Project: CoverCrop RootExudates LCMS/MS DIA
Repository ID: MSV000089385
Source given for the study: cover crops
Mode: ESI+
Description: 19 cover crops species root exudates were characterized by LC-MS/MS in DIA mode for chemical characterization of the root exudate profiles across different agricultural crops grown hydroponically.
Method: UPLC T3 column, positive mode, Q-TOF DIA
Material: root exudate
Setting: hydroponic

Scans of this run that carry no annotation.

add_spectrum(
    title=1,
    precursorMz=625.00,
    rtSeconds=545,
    peakList=[(84.960,40),(98.984,30),(201.047,27),(361.137,30),(367.153,99),(439.232,65),(464.227,27),(523.253,42),(605.388,100),(607.403,91)]
)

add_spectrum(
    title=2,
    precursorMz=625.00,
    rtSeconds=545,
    peakList=[(279.094,20),(361.136,24),(367.152,79),(439.230,45),(464.226,37),(523.251,46),(605.387,100),(606.390,29),(607.401,85),(608.405,23)]
)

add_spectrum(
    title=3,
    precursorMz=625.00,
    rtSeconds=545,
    peakList=[(279.094,18),(361.136,17),(367.153,65),(439.231,47),(464.225,41),(523.252,49),(605.387,100),(606.392,28),(607.401,73),(608.406,19)]
)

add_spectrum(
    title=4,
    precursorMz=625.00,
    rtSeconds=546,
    peakList=[(201.047,16),(279.094,15),(367.152,52),(439.231,48),(464.226,43),(523.251,51),(605.387,100),(606.390,27),(607.401,55),(608.404,14)]
)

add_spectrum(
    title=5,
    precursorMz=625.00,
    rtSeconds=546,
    peakList=[(201.047,16),(279.094,17),(367.153,42),(439.232,60),(464.225,39),(523.251,57),(524.255,13),(605.387,100),(606.392,30),(607.402,42)]
)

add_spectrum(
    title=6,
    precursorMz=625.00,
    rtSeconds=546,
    peakList=[(201.047,16),(279.095,15),(367.152,32),(401.288,17),(439.231,61),(464.225,30),(523.251,60),(605.387,100),(606.391,29),(607.400,26)]
)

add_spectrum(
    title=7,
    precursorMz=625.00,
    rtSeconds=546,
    peakList=[(201.047,15),(367.152,22),(401.286,16),(439.231,61),(464.225,17),(523.251,66),(524.255,15),(605.387,100),(606.390,29),(607.398,17)]
)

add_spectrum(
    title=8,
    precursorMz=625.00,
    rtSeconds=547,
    peakList=[(201.047,17),(279.094,16),(367.152,18),(401.286,16),(439.230,60),(523.251,66),(524.255,15),(605.386,100),(606.390,28),(607.398,15)]
)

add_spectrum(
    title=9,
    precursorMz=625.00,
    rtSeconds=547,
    peakList=[(101.060,12),(201.047,15),(279.093,15),(367.153,13),(401.286,18),(439.231,58),(523.251,61),(524.254,15),(605.386,100),(606.390,30)]
)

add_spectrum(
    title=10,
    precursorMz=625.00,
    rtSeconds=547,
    peakList=[(201.047,14),(279.094,11),(401.286,16),(415.209,10),(439.230,56),(440.235,12),(523.252,55),(524.253,13),(605.387,100),(606.391,30)]
)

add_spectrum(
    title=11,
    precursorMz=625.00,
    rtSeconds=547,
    peakList=[(201.046,13),(279.094,15),(319.226,10),(401.287,16),(415.209,18),(439.230,58),(440.235,12),(523.251,42),(605.386,100),(606.390,28)]
)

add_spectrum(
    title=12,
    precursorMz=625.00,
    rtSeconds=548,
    peakList=[(201.047,16),(279.094,17),(401.287,17),(413.194,12),(415.210,32),(439.230,69),(440.235,14),(523.251,37),(605.386,100),(606.390,29)]
)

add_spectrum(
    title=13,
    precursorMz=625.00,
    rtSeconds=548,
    peakList=[(201.047,17),(279.094,18),(413.194,17),(415.209,43),(439.230,71),(440.234,15),(508.252,22),(523.251,34),(605.387,100),(606.391,29)]
)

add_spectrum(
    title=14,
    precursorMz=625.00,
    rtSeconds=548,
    peakList=[(201.047,21),(279.093,21),(413.194,22),(415.209,53),(439.231,83),(440.236,17),(508.252,41),(523.252,36),(605.387,100),(606.390,29)]
)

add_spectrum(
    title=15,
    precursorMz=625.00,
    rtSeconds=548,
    peakList=[(201.046,21),(279.093,21),(413.193,25),(415.209,61),(439.231,95),(440.235,19),(508.251,60),(523.251,49),(605.387,100),(606.391,27)]
)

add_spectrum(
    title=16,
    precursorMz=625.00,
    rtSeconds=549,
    peakList=[(201.047,22),(279.094,26),(413.193,23),(415.209,54),(439.230,100),(440.234,21),(508.251,77),(523.250,56),(605.386,88),(606.389,23)]
)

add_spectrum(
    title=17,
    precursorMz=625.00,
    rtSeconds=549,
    peakList=[(201.046,22),(279.093,22),(415.210,43),(439.231,100),(440.236,21),(445.314,22),(508.252,76),(523.252,60),(525.265,20),(605.387,77)]
)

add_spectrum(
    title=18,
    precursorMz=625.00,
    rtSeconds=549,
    peakList=[(201.047,25),(279.094,24),(401.287,21),(415.210,33),(439.231,100),(445.313,24),(508.252,66),(523.251,65),(525.266,28),(605.386,69)]
)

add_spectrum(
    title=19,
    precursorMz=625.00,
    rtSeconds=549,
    peakList=[(201.047,28),(279.094,29),(401.286,23),(415.210,23),(439.231,100),(445.311,29),(508.252,52),(523.251,64),(525.266,34),(605.387,63)]
)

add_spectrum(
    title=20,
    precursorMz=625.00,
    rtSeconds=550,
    peakList=[(201.047,35),(210.086,24),(279.094,37),(401.287,26),(439.231,100),(445.313,32),(508.252,31),(523.251,53),(525.266,43),(605.387,55)]
)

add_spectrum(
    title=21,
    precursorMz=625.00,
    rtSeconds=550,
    peakList=[(84.960,25),(201.047,34),(210.087,31),(279.094,35),(401.286,27),(439.232,100),(445.313,37),(523.252,45),(525.266,49),(605.387,47)]
)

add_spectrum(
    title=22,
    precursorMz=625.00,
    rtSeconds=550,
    peakList=[(201.047,44),(210.087,36),(279.093,40),(343.225,26),(401.288,30),(439.231,100),(445.312,33),(523.252,35),(525.267,57),(605.388,43)]
)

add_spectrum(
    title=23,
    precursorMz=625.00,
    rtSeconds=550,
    peakList=[(84.960,29),(201.046,45),(210.087,46),(279.093,44),(319.224,30),(401.286,28),(439.231,100),(445.311,36),(525.268,79),(605.386,35)]
)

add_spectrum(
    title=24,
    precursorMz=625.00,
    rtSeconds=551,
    peakList=[(84.960,36),(201.046,54),(210.086,56),(279.093,46),(319.224,34),(401.287,40),(439.231,100),(445.313,39),(525.268,89),(552.279,53)]
)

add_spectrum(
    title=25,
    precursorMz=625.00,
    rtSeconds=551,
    peakList=[(201.047,46),(210.087,65),(279.094,47),(401.285,36),(415.211,36),(439.232,100),(445.314,35),(525.266,93),(529.242,35),(552.278,82)]
)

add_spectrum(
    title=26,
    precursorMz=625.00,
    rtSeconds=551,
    peakList=[(84.960,32),(201.047,45),(210.087,54),(279.094,47),(401.286,37),(439.231,83),(523.251,35),(525.266,93),(529.241,34),(552.278,100)]
)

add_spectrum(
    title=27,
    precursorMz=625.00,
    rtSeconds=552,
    peakList=[(201.047,58),(210.086,54),(279.094,64),(439.232,88),(459.354,49),(489.338,34),(523.251,52),(525.267,93),(529.242,39),(552.277,100)]
)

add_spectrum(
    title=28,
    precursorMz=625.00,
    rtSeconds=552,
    peakList=[(201.047,53),(210.087,53),(279.094,55),(439.230,100),(459.355,64),(489.339,41),(523.251,55),(525.266,89),(529.242,43),(552.277,87)]
)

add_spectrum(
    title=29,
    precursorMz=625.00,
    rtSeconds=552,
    peakList=[(201.047,47),(210.086,42),(279.094,46),(439.231,100),(459.355,62),(489.338,37),(523.252,61),(525.267,73),(529.241,38),(552.277,59)]
)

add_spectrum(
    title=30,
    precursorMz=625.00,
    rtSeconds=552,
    peakList=[(201.046,36),(279.094,37),(439.230,100),(459.354,41),(489.338,32),(523.251,56),(525.267,57),(529.242,31),(552.278,30),(611.303,33)]
)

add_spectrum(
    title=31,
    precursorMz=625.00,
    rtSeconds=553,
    peakList=[(201.047,35),(210.086,31),(279.094,35),(439.230,100),(459.354,26),(489.338,27),(523.251,54),(525.267,52),(529.242,32),(611.304,39)]
)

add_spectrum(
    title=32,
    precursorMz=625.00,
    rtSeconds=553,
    peakList=[(84.960,24),(201.047,34),(210.087,26),(279.094,35),(439.230,100),(489.339,26),(523.251,54),(525.266,46),(529.242,32),(611.305,37)]
)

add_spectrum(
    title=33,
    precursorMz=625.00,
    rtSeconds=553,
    peakList=[(201.047,37),(210.087,29),(279.094,34),(319.224,26),(439.230,100),(523.251,66),(525.267,60),(529.242,36),(596.305,30),(611.303,40)]
)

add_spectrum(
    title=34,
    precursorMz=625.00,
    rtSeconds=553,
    peakList=[(201.047,43),(210.086,40),(279.093,42),(319.224,35),(439.230,100),(523.251,100),(525.267,76),(529.240,35),(596.304,44),(611.303,54)]
)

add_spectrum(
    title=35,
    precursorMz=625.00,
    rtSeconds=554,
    peakList=[(201.046,35),(210.086,33),(279.093,34),(319.225,32),(413.194,38),(439.230,61),(523.251,100),(525.266,62),(596.304,44),(611.304,44)]
)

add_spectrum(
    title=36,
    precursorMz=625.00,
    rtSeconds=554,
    peakList=[(201.047,28),(210.087,24),(279.094,29),(319.225,29),(413.193,38),(439.231,35),(523.252,100),(525.266,48),(596.304,29),(611.303,35)]
)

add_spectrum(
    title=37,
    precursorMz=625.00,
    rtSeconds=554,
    peakList=[(201.047,33),(279.093,34),(319.225,26),(413.193,40),(439.230,25),(523.251,100),(524.255,22),(525.266,41),(596.303,21),(611.303,34)]
)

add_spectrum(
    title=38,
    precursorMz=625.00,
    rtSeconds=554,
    peakList=[(201.046,28),(279.094,30),(319.225,26),(413.193,39),(415.209,28),(439.230,22),(523.251,100),(524.256,25),(525.266,32),(611.302,27)]
)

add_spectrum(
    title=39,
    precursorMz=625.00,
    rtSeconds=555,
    peakList=[(201.047,24),(279.094,26),(319.225,24),(413.194,38),(415.208,45),(439.230,23),(523.251,100),(524.255,22),(525.265,27),(611.303,24)]
)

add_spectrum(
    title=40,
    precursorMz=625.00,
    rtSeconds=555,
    peakList=[(201.046,23),(279.093,24),(319.224,24),(413.194,34),(415.209,70),(439.231,27),(523.251,100),(524.255,23),(525.266,24),(611.303,22)]
)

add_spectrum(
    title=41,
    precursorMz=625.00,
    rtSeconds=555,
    peakList=[(201.047,28),(279.093,23),(319.225,22),(413.194,26),(415.209,100),(416.214,22),(439.231,32),(523.251,88),(524.254,20),(525.265,22)]
)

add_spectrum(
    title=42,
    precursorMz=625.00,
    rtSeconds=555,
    peakList=[(201.047,18),(279.093,18),(319.224,15),(357.260,15),(413.193,18),(415.209,100),(416.213,23),(439.231,27),(523.251,67),(525.265,18)]
)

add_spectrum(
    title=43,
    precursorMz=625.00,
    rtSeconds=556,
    peakList=[(201.047,17),(279.094,15),(413.194,14),(415.209,100),(416.213,21),(439.230,20),(523.251,49),(524.256,11),(525.265,14),(611.302,14)]
)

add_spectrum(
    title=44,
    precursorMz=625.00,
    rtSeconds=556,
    peakList=[(201.046,17),(279.093,16),(357.146,15),(413.193,12),(415.209,100),(416.212,22),(439.232,17),(523.251,47),(525.266,12),(577.390,11)]
)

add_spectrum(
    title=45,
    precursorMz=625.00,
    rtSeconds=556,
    peakList=[(201.047,17),(279.094,18),(357.147,23),(415.209,100),(416.212,21),(439.233,14),(523.251,49),(524.256,12),(525.266,12),(611.303,13)]
)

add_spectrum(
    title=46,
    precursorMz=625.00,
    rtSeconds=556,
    peakList=[(158.154,16),(201.046,19),(279.094,18),(357.147,37),(415.209,100),(416.212,20),(523.251,59),(525.266,15),(577.391,13),(611.303,13)]
)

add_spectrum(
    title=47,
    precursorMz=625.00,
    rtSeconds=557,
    peakList=[(158.154,24),(201.047,21),(279.094,24),(313.235,17),(357.147,57),(415.209,100),(416.213,21),(523.251,74),(524.255,17),(611.304,18)]
)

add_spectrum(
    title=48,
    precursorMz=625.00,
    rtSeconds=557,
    peakList=[(158.154,30),(201.047,28),(279.094,26),(313.235,33),(351.130,24),(357.147,84),(415.208,100),(416.212,19),(523.251,94),(524.255,20)]
)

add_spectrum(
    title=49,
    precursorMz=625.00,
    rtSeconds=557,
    peakList=[(158.154,28),(201.047,32),(279.094,29),(313.235,49),(351.131,28),(357.147,97),(401.287,23),(415.210,76),(523.252,100),(524.256,24)]
)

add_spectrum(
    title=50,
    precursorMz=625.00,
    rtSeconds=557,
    peakList=[(158.154,23),(201.047,26),(279.094,24),(313.235,58),(351.131,29),(357.147,100),(358.366,53),(401.287,28),(415.210,58),(523.252,93)]
)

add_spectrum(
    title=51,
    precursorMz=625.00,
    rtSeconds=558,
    peakList=[(201.046,25),(279.094,24),(313.235,64),(351.130,30),(357.147,95),(358.367,100),(359.371,20),(401.287,31),(415.209,46),(523.252,83)]
)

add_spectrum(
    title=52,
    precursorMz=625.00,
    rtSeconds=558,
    peakList=[(201.047,15),(279.094,15),(313.236,41),(351.131,21),(357.147,66),(358.367,100),(359.371,24),(401.287,22),(415.210,28),(523.252,53)]
)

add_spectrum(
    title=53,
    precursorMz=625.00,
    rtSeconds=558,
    peakList=[(201.047,13),(279.094,13),(313.236,30),(351.130,15),(357.147,50),(358.368,100),(359.370,22),(401.286,17),(415.209,19),(523.251,42)]
)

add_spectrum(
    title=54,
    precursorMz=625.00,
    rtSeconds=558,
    peakList=[(201.046,11),(279.093,12),(313.236,26),(351.131,15),(357.147,43),(358.368,100),(359.371,22),(401.287,18),(415.211,19),(523.252,41)]
)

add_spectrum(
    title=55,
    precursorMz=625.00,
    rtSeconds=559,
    peakList=[(235.169,21),(262.145,17),(279.095,16),(313.235,25),(357.147,52),(358.368,100),(359.371,22),(401.286,19),(415.209,20),(523.251,45)]
)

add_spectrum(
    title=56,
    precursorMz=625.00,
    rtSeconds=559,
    peakList=[(201.047,24),(235.169,57),(262.144,44),(279.094,22),(313.235,37),(357.147,65),(358.368,100),(401.287,26),(415.210,26),(523.251,56)]
)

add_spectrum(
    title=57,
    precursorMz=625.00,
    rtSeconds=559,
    peakList=[(179.107,27),(235.169,100),(262.143,78),(277.180,29),(313.234,48),(357.146,70),(358.367,72),(401.287,22),(415.209,24),(523.250,53)]
)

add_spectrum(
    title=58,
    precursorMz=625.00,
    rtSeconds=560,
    peakList=[(179.107,29),(235.170,100),(236.173,15),(246.113,15),(247.120,14),(262.144,72),(277.180,25),(313.235,42),(357.147,36),(523.251,17)]
)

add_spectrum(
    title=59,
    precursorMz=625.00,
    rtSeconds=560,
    peakList=[(179.107,30),(235.170,100),(236.173,15),(246.113,14),(262.144,77),(277.180,25),(313.235,44),(357.147,35),(445.312,13),(611.303,14)]
)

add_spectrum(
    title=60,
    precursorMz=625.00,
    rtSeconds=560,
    peakList=[(179.107,30),(235.170,100),(236.173,15),(246.112,14),(262.145,76),(277.180,27),(313.235,48),(357.147,39),(445.313,19),(611.304,20)]
)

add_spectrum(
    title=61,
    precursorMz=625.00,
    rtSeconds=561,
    peakList=[(179.106,29),(235.169,100),(262.144,78),(277.180,28),(313.235,52),(324.326,17),(357.147,47),(357.260,31),(445.312,24),(611.304,24)]
)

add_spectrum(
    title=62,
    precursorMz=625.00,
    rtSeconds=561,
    peakList=[(179.107,29),(235.169,100),(262.144,76),(313.235,57),(326.378,33),(357.147,63),(357.261,78),(445.313,34),(523.251,28),(611.304,42)]
)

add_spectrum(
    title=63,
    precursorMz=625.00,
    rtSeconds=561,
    peakList=[(235.169,55),(262.144,41),(313.235,35),(324.326,25),(326.378,35),(357.147,53),(357.261,100),(445.313,30),(523.250,27),(611.303,36)]
)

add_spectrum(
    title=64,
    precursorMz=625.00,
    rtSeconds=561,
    peakList=[(235.169,19),(262.144,16),(324.327,20),(326.378,25),(357.147,37),(357.261,100),(358.264,17),(445.312,19),(523.252,21),(611.303,25)]
)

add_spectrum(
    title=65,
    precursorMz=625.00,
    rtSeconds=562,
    peakList=[(201.047,10),(279.094,11),(324.326,20),(326.378,16),(357.147,31),(357.261,100),(358.265,18),(445.313,15),(523.252,18),(611.303,20)]
)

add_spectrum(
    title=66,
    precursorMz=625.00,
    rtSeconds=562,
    peakList=[(279.094,10),(324.326,23),(326.379,10),(357.147,27),(357.261,100),(358.265,19),(415.210,10),(445.314,12),(523.252,14),(611.304,19)]
)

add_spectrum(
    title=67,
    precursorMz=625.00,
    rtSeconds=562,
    peakList=[(201.047,9),(324.326,25),(357.147,29),(357.261,100),(358.265,18),(365.137,11),(415.210,14),(445.313,10),(523.253,11),(611.304,19)]
)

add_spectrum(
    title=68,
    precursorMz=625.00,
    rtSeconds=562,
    peakList=[(324.327,27),(351.131,11),(357.147,29),(357.261,100),(358.265,18),(365.136,17),(369.384,11),(415.209,22),(445.313,9),(611.303,22)]
)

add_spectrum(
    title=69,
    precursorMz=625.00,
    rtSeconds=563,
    peakList=[(201.047,14),(279.093,13),(324.327,32),(357.147,37),(357.261,100),(358.264,18),(365.136,27),(369.384,11),(415.209,31),(611.303,29)]
)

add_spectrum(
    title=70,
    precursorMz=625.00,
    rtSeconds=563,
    peakList=[(201.047,13),(279.093,12),(324.326,27),(351.131,12),(357.147,36),(357.261,100),(358.264,18),(365.136,35),(415.209,40),(611.304,32)]
)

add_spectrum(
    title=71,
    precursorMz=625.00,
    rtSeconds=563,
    peakList=[(201.046,11),(324.326,20),(351.130,11),(357.147,32),(357.261,100),(358.265,18),(365.136,34),(415.209,39),(489.338,11),(611.303,33)]
)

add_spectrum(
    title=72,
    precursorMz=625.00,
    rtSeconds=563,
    peakList=[(201.047,10),(324.327,12),(357.147,24),(357.261,100),(358.265,17),(365.136,29),(401.287,11),(415.209,30),(489.339,10),(611.303,27)]
)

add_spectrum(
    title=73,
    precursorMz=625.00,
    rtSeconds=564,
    peakList=[(84.960,12),(279.095,7),(357.148,16),(357.262,100),(358.265,18),(365.137,23),(401.288,16),(415.210,19),(451.231,8),(611.306,16)]
)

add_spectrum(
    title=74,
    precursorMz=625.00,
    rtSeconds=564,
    peakList=[(201.047,7),(357.147,12),(357.261,100),(358.264,18),(365.136,18),(401.287,31),(415.209,14),(451.230,13),(489.339,6),(611.303,16)]
)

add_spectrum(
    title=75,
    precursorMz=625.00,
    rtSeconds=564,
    peakList=[(357.147,11),(357.261,100),(358.264,19),(365.136,16),(401.287,51),(402.290,11),(415.209,11),(451.230,16),(489.339,6),(611.302,14)]
)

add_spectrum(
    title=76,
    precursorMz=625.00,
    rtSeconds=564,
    peakList=[(357.146,10),(357.261,100),(358.264,18),(365.136,15),(401.287,86),(402.290,17),(415.208,9),(451.229,20),(545.365,7),(611.303,15)]
)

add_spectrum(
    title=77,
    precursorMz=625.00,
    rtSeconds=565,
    peakList=[(357.147,6),(357.260,69),(358.265,13),(365.135,10),(401.287,100),(402.290,20),(415.208,7),(451.229,19),(545.364,6),(611.302,11)]
)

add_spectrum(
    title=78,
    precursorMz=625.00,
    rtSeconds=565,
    peakList=[(201.047,4),(357.261,41),(358.264,7),(365.136,6),(401.287,100),(402.290,21),(415.209,5),(451.230,17),(545.365,6),(611.302,10)]
)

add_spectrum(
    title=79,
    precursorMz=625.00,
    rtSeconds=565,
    peakList=[(279.093,4),(357.261,26),(358.264,5),(365.135,4),(401.287,100),(402.290,21),(415.208,4),(451.230,15),(545.366,6),(611.304,9)]
)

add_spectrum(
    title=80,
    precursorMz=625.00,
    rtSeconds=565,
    peakList=[(201.047,4),(279.094,4),(357.261,16),(401.287,100),(402.291,21),(415.209,3),(451.230,13),(533.365,4),(545.365,6),(611.304,9)]
)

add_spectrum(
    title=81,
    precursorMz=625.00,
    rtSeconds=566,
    peakList=[(201.047,4),(279.094,4),(357.261,12),(365.136,3),(401.287,100),(402.291,21),(451.230,13),(533.364,4),(545.366,7),(611.304,10)]
)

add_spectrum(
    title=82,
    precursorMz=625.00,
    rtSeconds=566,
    peakList=[(201.047,4),(279.094,4),(357.261,7),(365.136,5),(401.287,100),(402.291,21),(451.230,12),(533.366,4),(545.366,9),(611.303,9)]
)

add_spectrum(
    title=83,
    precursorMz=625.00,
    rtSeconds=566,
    peakList=[(201.047,5),(279.094,5),(357.262,5),(365.137,7),(401.287,100),(402.290,21),(445.313,10),(451.230,9),(545.366,9),(611.303,8)]
)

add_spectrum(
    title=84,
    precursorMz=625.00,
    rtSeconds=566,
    peakList=[(201.047,5),(279.094,5),(365.136,10),(401.287,100),(402.291,20),(445.313,18),(446.317,4),(451.230,6),(545.365,9),(611.303,7)]
)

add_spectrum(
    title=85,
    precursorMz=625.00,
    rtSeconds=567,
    peakList=[(201.046,3),(279.094,4),(365.136,10),(401.287,100),(402.290,20),(445.313,31),(446.316,7),(451.231,5),(545.366,9),(611.303,5)]
)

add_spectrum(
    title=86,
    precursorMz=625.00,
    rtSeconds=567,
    peakList=[(201.046,3),(279.095,4),(365.136,12),(401.287,100),(402.290,21),(445.313,49),(446.316,12),(451.231,3),(545.365,9),(611.303,5)]
)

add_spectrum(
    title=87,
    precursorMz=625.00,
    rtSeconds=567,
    peakList=[(201.046,4),(279.093,4),(365.135,13),(401.287,100),(402.289,20),(445.313,71),(446.315,17),(545.366,9),(577.391,3),(611.303,4)]
)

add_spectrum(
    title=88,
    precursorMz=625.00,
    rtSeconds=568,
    peakList=[(133.087,4),(201.047,4),(365.135,14),(401.287,94),(402.290,19),(445.313,100),(446.315,23),(545.366,10),(577.391,4),(611.303,5)]
)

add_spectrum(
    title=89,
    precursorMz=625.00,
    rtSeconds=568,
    peakList=[(133.087,4),(279.093,3),(365.136,12),(401.287,62),(402.290,12),(423.252,4),(445.313,100),(446.316,22),(545.365,8),(611.302,4)]
)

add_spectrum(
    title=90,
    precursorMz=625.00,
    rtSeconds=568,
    peakList=[(133.087,4),(201.046,3),(279.094,4),(365.136,9),(401.287,42),(402.290,8),(445.313,100),(446.316,23),(545.365,7),(611.304,4)]
)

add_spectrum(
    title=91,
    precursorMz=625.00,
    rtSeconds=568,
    peakList=[(133.087,4),(201.047,3),(365.136,7),(401.287,29),(402.289,6),(445.313,100),(446.315,23),(489.339,5),(545.365,7),(611.303,4)]
)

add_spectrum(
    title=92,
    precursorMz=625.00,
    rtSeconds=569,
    peakList=[(117.091,4),(201.047,4),(357.147,4),(365.136,5),(401.287,20),(445.313,100),(446.315,24),(489.339,11),(545.366,7),(611.303,4)]
)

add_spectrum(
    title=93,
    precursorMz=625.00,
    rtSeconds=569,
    peakList=[(133.087,4),(201.047,4),(279.094,4),(357.147,5),(401.287,13),(445.313,100),(446.315,24),(489.340,24),(490.341,5),(545.366,6)]
)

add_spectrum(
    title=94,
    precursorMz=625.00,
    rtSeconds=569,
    peakList=[(117.091,5),(133.087,5),(175.133,4),(357.147,6),(401.287,10),(445.313,100),(446.315,24),(489.339,40),(490.342,9),(545.365,5)]
)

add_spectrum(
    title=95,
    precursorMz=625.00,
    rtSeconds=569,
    peakList=[(117.091,4),(133.086,5),(279.094,4),(357.146,8),(401.287,7),(445.313,100),(446.314,23),(489.339,59),(490.342,16),(545.364,4)]
)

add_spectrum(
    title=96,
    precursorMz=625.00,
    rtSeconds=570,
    peakList=[(117.091,5),(133.087,7),(175.133,4),(201.046,4),(357.147,10),(401.286,5),(445.313,100),(446.315,24),(489.339,84),(490.342,21)]
)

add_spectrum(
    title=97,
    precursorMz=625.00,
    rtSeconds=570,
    peakList=[(117.091,5),(133.086,7),(175.132,4),(279.094,4),(357.147,11),(445.313,88),(446.315,21),(451.230,4),(489.339,100),(490.341,25)]
)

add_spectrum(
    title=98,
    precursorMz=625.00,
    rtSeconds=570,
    peakList=[(117.091,5),(133.087,7),(175.132,4),(201.046,5),(357.147,11),(445.313,66),(446.314,16),(451.230,4),(489.339,100),(490.342,25)]
)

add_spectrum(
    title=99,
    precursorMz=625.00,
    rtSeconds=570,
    peakList=[(133.086,6),(175.133,4),(279.094,4),(357.146,11),(445.313,48),(446.315,11),(451.231,4),(489.339,100),(490.341,25),(533.365,9)]
)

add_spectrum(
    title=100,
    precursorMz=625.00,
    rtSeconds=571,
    peakList=[(117.091,5),(133.087,6),(357.147,12),(361.235,5),(445.313,34),(446.312,9),(489.339,100),(490.341,26),(533.366,20),(534.368,5)]
)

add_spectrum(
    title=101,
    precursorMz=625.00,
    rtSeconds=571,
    peakList=[(117.091,6),(133.087,8),(279.094,5),(357.146,12),(361.235,9),(445.313,24),(489.339,100),(490.341,26),(533.365,38),(534.368,10)]
)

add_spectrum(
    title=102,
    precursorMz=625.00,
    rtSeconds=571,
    peakList=[(117.092,6),(133.086,8),(201.047,6),(357.147,13),(361.235,12),(445.313,16),(489.340,100),(490.341,26),(533.366,65),(534.369,18)]
)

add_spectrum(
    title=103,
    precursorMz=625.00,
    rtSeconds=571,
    peakList=[(117.091,6),(133.087,10),(357.147,12),(361.235,12),(445.313,11),(489.339,100),(490.341,26),(533.365,93),(534.368,25),(549.340,6)]
)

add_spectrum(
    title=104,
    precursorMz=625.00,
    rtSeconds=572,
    peakList=[(133.087,9),(201.047,5),(357.147,9),(361.234,10),(445.313,7),(489.339,81),(490.341,22),(533.365,100),(534.369,28),(549.340,6)]
)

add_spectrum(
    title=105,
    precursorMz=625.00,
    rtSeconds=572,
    peakList=[(133.086,8),(357.147,8),(361.235,7),(445.313,5),(489.339,63),(490.340,17),(533.365,100),(534.368,27),(549.338,6),(577.392,8)]
)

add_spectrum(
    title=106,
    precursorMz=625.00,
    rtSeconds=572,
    peakList=[(133.086,8),(357.147,5),(361.235,5),(489.339,50),(490.339,14),(533.365,100),(534.368,27),(549.339,6),(577.392,17),(578.394,5)]
)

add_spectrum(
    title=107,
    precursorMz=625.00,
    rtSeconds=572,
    peakList=[(133.086,8),(357.147,5),(489.339,40),(490.337,11),(533.366,100),(534.368,27),(535.372,5),(549.340,6),(577.391,30),(578.394,9)]
)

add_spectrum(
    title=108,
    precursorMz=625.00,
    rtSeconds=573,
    peakList=[(89.060,5),(133.086,10),(357.147,5),(489.339,28),(490.337,8),(533.365,100),(534.367,27),(549.339,6),(577.392,55),(578.394,16)]
)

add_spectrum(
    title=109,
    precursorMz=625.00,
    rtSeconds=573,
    peakList=[(133.086,10),(451.230,5),(489.339,19),(533.365,100),(534.367,27),(535.370,5),(549.339,6),(577.391,88),(578.394,26),(593.365,6)]
)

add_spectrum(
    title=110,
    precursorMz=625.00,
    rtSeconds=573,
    peakList=[(133.086,10),(201.047,5),(489.339,11),(533.365,81),(534.367,23),(577.391,100),(578.395,29),(579.396,6),(593.365,6),(621.418,7)]
)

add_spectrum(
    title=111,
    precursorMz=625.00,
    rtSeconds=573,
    peakList=[(133.086,10),(405.262,5),(489.338,7),(533.365,64),(534.367,18),(577.391,100),(578.394,29),(579.396,6),(593.365,7),(621.417,12)]
)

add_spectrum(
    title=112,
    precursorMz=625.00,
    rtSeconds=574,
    peakList=[(133.086,9),(405.260,9),(533.365,53),(534.367,15),(577.391,100),(578.394,29),(579.397,6),(593.365,8),(621.417,22),(622.421,7)]
)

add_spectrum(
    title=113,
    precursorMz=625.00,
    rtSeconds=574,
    peakList=[(133.086,9),(405.260,14),(451.229,7),(533.365,44),(534.366,12),(577.391,100),(578.394,29),(593.364,7),(621.417,40),(622.421,12)]
)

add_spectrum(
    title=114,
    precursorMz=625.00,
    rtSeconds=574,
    peakList=[(133.086,11),(311.295,11),(405.261,23),(451.230,8),(533.365,33),(534.366,10),(577.391,100),(578.394,30),(621.417,68),(622.421,21)]
)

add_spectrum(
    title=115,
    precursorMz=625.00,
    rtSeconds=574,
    peakList=[(133.086,12),(311.294,25),(405.260,28),(451.230,11),(515.261,8),(533.365,24),(577.391,100),(578.393,29),(621.417,100),(622.421,33)]
)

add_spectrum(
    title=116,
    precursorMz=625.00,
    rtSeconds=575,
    peakList=[(133.086,10),(311.295,34),(405.261,25),(430.388,9),(515.261,8),(533.366,12),(577.391,73),(578.394,21),(621.417,100),(622.421,31)]
)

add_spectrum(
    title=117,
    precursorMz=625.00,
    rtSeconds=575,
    peakList=[(133.086,10),(311.295,38),(312.298,7),(405.261,20),(430.388,11),(515.261,8),(577.391,56),(578.393,16),(621.418,100),(622.421,31)]
)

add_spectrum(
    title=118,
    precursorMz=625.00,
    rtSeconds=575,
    peakList=[(133.086,9),(311.295,39),(312.298,7),(405.261,16),(427.209,10),(430.389,12),(577.392,46),(578.394,13),(621.418,100),(622.422,31)]
)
